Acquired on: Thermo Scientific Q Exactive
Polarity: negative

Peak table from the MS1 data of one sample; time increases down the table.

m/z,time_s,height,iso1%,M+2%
158.941,64,5.8e4,-,-
141.928,64,3.2e4,-,-
99.926,64,3.3e5,-,-
161.936,64,1.6e5,-,-
142.925,64,1.2e5,-,-
162.934,64,4.9e4,-,-
204.942,64,4.7e4,-,-
202.029,64,3.8e4,-,-
143.916,65,1.7e5,-,-
672.150,67,2.9e5,-,-
598.130,67,2.7e5,-,-
117.929,67,2.1e5,-,-
524.111,67,1.7e5,-,-
433.140,67,1.4e5,-,-
746.168,67,1.4e5,-,-
865.502,67,1.2e5,-,-
455.319,67,1.1e5,-,-
114.934,67,1.0e5,-,-
118.927,67,5.1e4,-,-
445.354,68,2.5e5,-,-
196.011,68,9.1e4,-,-
607.094,68,3.1e5,-,-
74.991,68,2.1e5,-,-
655.422,68,1.8e5,-,-
671.108,68,1.7e5,-,-
445.085,68,1.4e5,-,-
483.222,68,1.4e5,-,-
505.051,68,1.3e5,-,-
137.061,68,8.8e4,-,-
484.214,68,8.2e4,-,-
269.139,68,7.9e4,-,-
236.096,69,1.9e5,-,-
456.182,69,1.7e5,-,-
507.085,69,1.6e5,-,-
581.049,69,1.5e5,-,-
722.599,69,1.4e5,-,-
484.305,69,1.1e5,-,-
415.307,70,3.3e5,26,-
343.171,70,3.0e5,-,-
390.540,70,2.8e5,-,-
455.191,70,2.5e5,-,-
404.310,70,2.2e5,-,-
167.020,70,2.1e5,-,-
293.179,70,2.0e5,-,-
205.160,70,2.0e5,-,-
543.082,70,1.9e5,-,-
389.077,70,1.9e5,-,-
421.300,70,1.6e5,-,-
226.007,70,1.2e5,-,-
669.163,70,1.1e5,-,-
507.030,70,2.8e5,38,32
250.145,70,2.7e5,-,-
390.544,70,2.6e5,-,-
413.272,70,2.5e5,-,-
121.031,70,2.3e5,-,-
357.014,70,2.2e5,-,-
672.137,70,2.1e5,-,-
431.032,70,2.0e5,-,-
866.590,70,1.7e5,-,-
241.063,70,1.7e5,-,-
685.543,70,1.7e5,-,-
239.179,70,1.6e5,-,-
413.291,70,1.5e5,-,-
479.070,70,1.4e5,-,-
653.301,70,1.1e5,-,-
372.276,70,9.4e4,-,-
441.303,70,8.6e4,-,-
221.155,71,2.6e5,-,-
461.312,71,1.5e5,-,-
319.231,71,1.4e5,-,-
449.043,71,1.3e5,-,-
321.044,71,1.1e5,-,-
92.022,71,8.1e4,-,-
299.044,71,3.5e5,-,-
433.012,71,3.1e5,-,-
365.342,71,1.3e5,-,-
93.019,71,9.3e4,-,-
243.053,71,7.7e4,-,-
864.575,72,3.3e5,48,-
445.199,72,3.2e5,-,-
466.302,72,2.5e5,-,-
415.288,72,2.1e5,-,-
395.244,72,1.8e5,-,-
432.221,72,1.7e5,-,-
316.075,72,1.7e5,-,-
249.150,72,1.6e5,-,-
451.306,72,1.5e5,-,-
299.081,72,1.4e5,-,-
227.165,72,1.1e5,-,-
234.158,72,1.0e5,-,-
494.333,72,1.0e5,-,-
376.271,72,9.9e4,-,-
438.243,72,8.6e4,-,-
297.280,72,2.8e5,-,-
405.286,72,2.6e5,-,-
443.248,72,2.2e5,-,-
315.058,72,2.0e5,-,-
375.025,72,1.9e5,-,-
242.056,72,1.8e5,-,-
325.311,72,1.7e5,-,-
305.049,72,1.7e5,-,-
412.065,73,3.3e5,-,-
633.510,73,2.9e5,-,-
433.050,73,2.7e5,-,-
358.994,73,2.5e5,-,-
343.286,73,2.5e5,-,-
496.045,73,2.4e5,-,-
411.334,73,2.4e5,-,-
309.280,73,2.1e5,-,-
205.049,73,2.0e5,-,-
377.004,73,1.9e5,-,-
363.203,73,1.8e5,-,-
394.260,73,1.8e5,-,-
273.127,73,1.7e5,-,-
280.094,73,1.5e5,-,-
341.306,73,1.2e5,-,-
435.046,73,1.1e5,-,-
339.291,73,3.4e5,-,-
315.254,73,3.0e5,-,-
301.006,73,2.8e5,-,-
215.967,73,1.8e5,-,-
325.275,73,1.4e5,-,-
353.306,73,1.2e5,-,-
253.217,74,3.1e5,-,-
578.346,74,2.9e5,-,-
241.039,74,2.9e5,-,-
195.139,74,2.8e5,-,-
330.175,74,2.7e5,-,-
300.200,74,2.5e5,-,-
265.075,74,2.5e5,-,-
295.228,74,2.0e5,-,-
313.275,74,2.0e5,-,-
305.161,74,1.9e5,-,-
304.159,74,1.9e5,-,-
480.310,74,1.9e5,-,-
447.134,74,1.8e5,-,-
286.185,74,1.8e5,-,-
206.057,74,1.6e5,-,-
180.034,74,1.4e5,-,-
285.134,74,1.4e5,-,-
357.192,74,1.4e5,-,-
341.270,74,1.4e5,-,-
405.213,74,1.3e5,-,-
449.239,74,1.2e5,-,-
419.229,74,1.1e5,-,-
227.005,74,9.5e4,-,-
280.138,75,3.2e5,-,-
313.239,75,2.7e5,-,-
272.169,75,2.6e5,-,-
315.181,75,2.2e5,-,-
311.223,75,2.0e5,-,-
236.105,75,1.9e5,-,-
391.198,75,1.7e5,-,-
253.145,75,1.7e5,-,-
355.285,75,1.7e5,-,-
361.182,75,1.6e5,-,-
227.129,75,1.5e5,-,-
345.155,75,1.3e5,-,-
287.150,75,1.3e5,-,-
373.187,75,1.1e5,-,-
393.213,75,1.1e5,-,-
289.129,75,3.2e5,-,-
201.113,75,3.0e5,-,-
333.156,75,3.0e5,-,-
317.161,75,3.0e5,-,-
269.139,75,2.9e5,-,-
275.114,75,2.7e5,-,-
257.140,75,2.6e5,-,-
276.128,75,2.5e5,-,-
239.129,75,2.4e5,-,-
349.187,75,2.3e5,-,-
303.145,75,2.2e5,-,-
285.207,75,2.2e5,-,-
347.171,75,2.1e5,-,-
231.124,75,1.7e5,-,-
241.145,75,1.6e5,-,-
157.871,75,1.6e5,-,-
375.203,75,1.5e5,-,-
241.108,75,1.5e5,-,-
299.150,75,1.5e5,-,-
329.161,75,1.4e5,-,-
283.192,75,1.4e5,-,-
215.129,75,1.4e5,-,-
351.166,75,1.3e5,-,-
307.140,75,1.2e5,-,-
413.073,75,1.2e5,-,-
389.218,75,1.1e5,-,-
301.129,75,1.1e5,-,-
174.987,75,1.0e5,-,-
240.106,75,1.0e5,-,-
187.134,75,9.6e4,-,-
209.155,75,8.2e4,-,-
319.140,75,8.0e4,-,-
181.087,75,7.6e4,-,-
180.924,76,3.1e5,-,-
335.171,76,2.9e5,-,-
309.171,76,2.8e5,-,-
275.150,76,2.7e5,-,-
315.145,76,2.4e5,-,-
331.176,76,2.4e5,-,-
